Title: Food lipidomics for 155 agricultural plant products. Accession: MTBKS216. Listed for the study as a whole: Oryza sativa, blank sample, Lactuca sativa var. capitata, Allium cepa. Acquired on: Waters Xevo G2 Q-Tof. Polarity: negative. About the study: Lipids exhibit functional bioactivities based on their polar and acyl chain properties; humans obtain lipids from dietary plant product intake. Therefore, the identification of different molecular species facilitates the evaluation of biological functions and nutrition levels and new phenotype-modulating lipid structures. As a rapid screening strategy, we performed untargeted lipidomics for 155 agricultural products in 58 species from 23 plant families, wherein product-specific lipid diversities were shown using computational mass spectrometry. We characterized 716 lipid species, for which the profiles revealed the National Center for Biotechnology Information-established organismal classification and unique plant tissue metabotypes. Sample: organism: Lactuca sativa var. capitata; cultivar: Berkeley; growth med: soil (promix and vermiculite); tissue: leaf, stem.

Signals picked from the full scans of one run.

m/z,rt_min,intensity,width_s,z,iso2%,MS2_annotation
814.641,4.81,5.8e3,5,1,19,
840.648,4.81,1.1e3,5,-,-,
827.587,4.81,1.0e3,6,1,-,
850.618,4.82,6.6e3,6,1,54,C46H89ClNO10-
886.664,4.82,2.7e3,5,1,-,
912.616,4.82,1.8e3,6,1,-,
928.643,4.82,9.8e2,7,-,-,
994.497,4.82,7.0e2,5,1,-,
877.638,4.84,6.2e3,6,1,18,
876.637,4.84,1.6e3,4,-,-,
899.671,4.84,8.1e2,6,1,-,
903.649,4.85,1.5e3,3,1,-,
178.843,4.86,2.9e3,8,-,-,
180.840,4.86,1.4e3,7,-,-,
109.043,4.86,7.3e2,9,-,-,
176.844,4.87,1.8e3,8,-,-,
451.353,4.89,1.1e3,5,-,-,
856.609,4.89,7.4e2,5,1,-,
814.559,4.89,6.9e2,12,-,-,
840.586,4.90,1.1e3,2,-,-,
197.810,4.90,7.3e2,4,-,-,
938.529,4.90,9.4e2,1,-,-,
952.522,4.91,1.0e3,4,-,-,
935.519,4.93,5.7e3,5,1,46,
450.351,4.93,2.0e3,6,-,-,
912.675,4.94,9.3e2,4,-,-,
671.463,4.95,8.0e2,5,-,-,
767.559,4.97,1.4e3,5,-,-,
695.469,4.97,7.6e2,6,1,-,
935.522,4.98,1.6e3,2,-,-,
802.562,4.98,7.6e2,5,-,-,
832.607,4.99,1.1e3,6,1,24,
531.446,4.99,6.9e2,4,-,-,
144.880,4.99,7.9e2,1,-,-,
840.573,5.00,9.1e2,5,-,-,
671.457,5.02,7.4e2,2,-,-,
866.632,5.02,1.7e3,5,-,-,
874.663,5.02,3.1e3,4,1,-,
828.658,5.02,1.1e3,2,-,-,
865.639,5.03,1.5e3,5,-,-,
891.656,5.03,1.4e3,5,1,-,
864.634,5.04,3.0e3,4,-,-,
771.580,5.04,1.4e3,2,1,-,
926.620,5.04,8.3e2,3,1,-,
695.469,5.04,7.7e2,4,-,-,
955.529,5.05,1.3e3,4,-,-,
867.633,5.05,9.6e2,2,-,-,
954.531,5.06,1.9e3,6,-,-,
770.570,5.06,3.3e3,5,1,-,
834.601,5.06,6.9e2,2,-,-,
953.529,5.07,2.4e3,7,-,-,
503.411,5.07,3.0e3,4,1,-,
955.538,5.07,1.1e3,7,1,-,
802.563,5.07,7.1e2,6,-,-,
840.576,5.08,8.2e2,7,-,-,
671.469,5.08,8.2e2,3,-,-,
835.636,5.10,6.8e2,2,1,-,
834.620,5.10,8.6e2,3,-,-,
971.526,5.10,8.1e2,2,1,-,
771.573,5.10,9.1e2,1,-,-,
969.523,5.11,1.1e3,5,-,-,
109.041,5.11,8.6e2,4,-,-,
693.444,5.11,7.9e2,4,-,-,
533.465,5.12,7.0e2,4,-,-,
610.560,5.12,1.1e3,4,1,-,
858.625,5.12,1.1e3,5,-,-,
626.544,5.12,7.1e2,3,-,-,
671.467,5.13,7.4e2,2,-,-,
609.558,5.13,2.4e3,3,-,-,
883.542,5.13,1.2e3,3,-,-,
842.591,5.14,1.8e3,6,-,-,
688.567,5.15,4.1e3,5,1,67,
884.540,5.15,8.5e2,2,-,-,
695.469,5.15,7.4e2,3,-,-,
750.562,5.15,7.3e2,3,1,-,
688.563,5.15,6.1e3,4,1,44,
715.585,5.15,4.9e3,6,1,-,
652.593,5.15,3.4e3,6,1,-,
698.594,5.16,6.7e3,5,1,-,
715.581,5.16,5.5e3,4,1,-,
652.586,5.16,4.1e3,4,1,-,
395.387,5.18,3.2e3,5,1,-,
195.811,5.18,8.7e2,6,-,-,
1287.925,5.19,4.7e3,5,1,65,
954.535,5.19,4.2e3,4,-,-,
927.504,5.19,2.0e3,11,-,-,
1545.122,5.19,1.5e3,8,1,-,
197.809,5.19,1.5e3,8,-,-,
951.552,5.21,1.1e4,8,1,44,
989.505,5.21,3.0e3,7,-,-,
928.505,5.21,2.0e3,9,1,50,
991.500,5.21,1.2e3,6,-,-,
197.806,5.21,6.9e2,9,-,-,
937.534,5.23,4.5e5,7,1,42,
951.546,5.23,1.2e4,7,1,39,
938.940,5.23,1.0e3,6,-,-,
938.873,5.25,1.0e3,7,-,-,
1081.410,5.27,1.3e3,7,-,-,
888.678,5.29,5.6e3,7,1,13,
842.672,5.30,2.2e3,7,1,-,
